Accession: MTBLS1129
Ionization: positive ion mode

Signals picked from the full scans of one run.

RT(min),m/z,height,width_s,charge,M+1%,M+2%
2.77,273.955,6.3e3,5,-,-,-
2.78,492.650,1.0e4,2,-,-,-
2.78,456.235,8.5e3,3,2,53,-
2.78,456.485,8.2e3,2,-,-,-
2.78,492.851,6.2e3,2,-,-,-
2.78,397.227,1.7e4,2,2,49,-
2.78,248.223,1.6e4,1,-,-,-
2.78,492.450,6.7e3,2,-,-,-
2.78,615.558,6.4e3,3,-,-,-
2.78,525.783,6.3e3,2,2,60,-
2.79,442.927,9.7e3,2,3,75,-
2.79,481.496,9.0e3,2,2,59,-
2.79,882.563,6.6e3,2,1,61,-
2.80,481.747,1.0e4,2,-,-,-
2.80,640.139,9.4e3,2,-,-,-
2.80,640.338,8.8e3,3,-,-,-
2.81,472.776,9.9e3,2,2,54,-
2.81,462.257,7.6e3,2,-,-,-
2.82,255.942,1.2e4,3,-,-,-
2.83,521.780,7.8e3,2,2,56,-
2.83,481.262,3.6e4,2,1,20,-
2.84,476.306,5.7e4,2,1,14,-
2.84,459.276,7.7e3,2,1,32,-
2.84,498.942,7.7e3,2,-,-,-
2.84,438.748,6.8e3,2,-,-,-
2.85,307.483,1.6e4,3,2,28,-
2.85,217.038,1.6e4,2,-,-,-
2.85,375.137,9.7e3,2,-,-,-
2.85,432.001,8.0e3,3,-,-,-
2.85,300.991,6.4e3,2,-,-,-
2.86,590.306,7.6e3,2,2,61,-
2.86,565.604,1.8e4,2,3,87,-
2.86,538.529,1.2e4,2,-,-,-
2.86,538.277,9.9e3,2,2,88,-
2.87,594.617,6.8e3,2,3,101,-
2.87,501.604,1.4e4,2,-,-,-
2.87,393.452,1.0e4,2,-,-,-
2.87,523.931,6.9e3,2,3,85,-
2.88,393.202,1.4e4,2,2,36,-
2.89,516.315,1.7e4,2,1,28,-
2.89,520.804,1.5e4,2,2,55,-
2.89,577.553,7.1e3,2,-,-,-
2.89,141.003,6.7e3,3,-,-,-
2.89,502.273,6.4e3,2,-,-,-
2.90,462.742,1.4e4,2,2,49,-
2.90,681.383,9.5e3,2,2,75,-
2.90,461.749,7.8e3,3,2,54,-
2.91,520.333,4.4e4,2,1,19,-
2.91,434.234,8.7e3,2,2,55,-
2.91,525.286,2.8e4,2,1,21,-
2.92,120.044,7.1e3,2,-,-,-
2.92,246.045,6.6e3,2,-,-,-
2.93,573.314,8.2e3,2,2,36,-
2.93,394.857,6.7e3,3,-,-,-
2.93,394.863,7.6e3,2,-,-,-
2.93,562.292,6.8e3,2,3,85,-
2.93,626.151,6.3e3,2,-,-,-
2.94,506.759,1.0e4,2,-,-,-
2.94,506.512,8.7e3,2,2,67,-
2.95,554.066,1.6e4,2,-,-,-
2.95,272.936,7.2e3,2,-,-,-
2.95,443.455,6.6e3,2,-,-,-
2.95,443.255,6.4e3,2,-,-,-
2.95,553.815,1.4e4,2,2,78,-
2.95,599.836,7.3e3,3,-,-,-
2.95,738.086,6.6e3,2,3,128,-
2.96,255.942,1.3e4,3,-,-,-
2.97,564.360,3.6e4,2,1,21,-
2.97,569.313,2.2e4,2,1,19,-
2.98,531.734,8.0e3,2,2,64,-
2.99,666.551,5.2e4,3,-,-,-
2.99,666.750,3.6e4,2,-,-,-
2.99,666.952,2.1e4,2,-,-,-
2.99,555.290,1.4e4,2,-,-,-
2.99,563.169,1.0e4,3,1,28,12
2.99,612.324,7.4e3,2,-,-,-
3.00,666.350,5.5e4,2,-,-,-
3.00,666.150,3.0e4,2,1,29,-
3.00,555.628,2.6e4,2,-,-,-
3.00,555.456,2.6e4,3,3,68,-
3.00,832.683,1.3e4,2,2,63,-
3.00,555.958,9.0e3,2,-,-,-
3.00,832.427,7.0e3,2,2,161,-
3.00,702.699,1.1e4,2,3,111,-
3.00,183.185,8.2e3,2,-,-,-
3.01,577.184,1.5e4,2,1,30,-
3.01,272.933,7.8e3,5,-,-,-
3.02,316.054,2.2e4,1,-,-,-
3.02,198.939,2.1e4,1,-,-,-
3.02,188.919,1.7e4,1,-,-,-
3.02,318.879,1.5e4,2,-,-,-
3.02,273.955,1.0e4,15,-,-,-
3.02,231.908,1.0e4,21,-,-,-
3.02,120.081,9.9e3,2,-,-,-
3.02,151.034,9.7e3,85,-,-,-
3.02,280.096,7.7e3,1,-,-,-
3.02,563.535,9.3e3,2,-,-,-
3.02,496.613,7.3e3,2,-,-,-
3.03,652.029,1.4e4,2,3,101,-
3.03,563.285,6.8e3,2,2,101,-
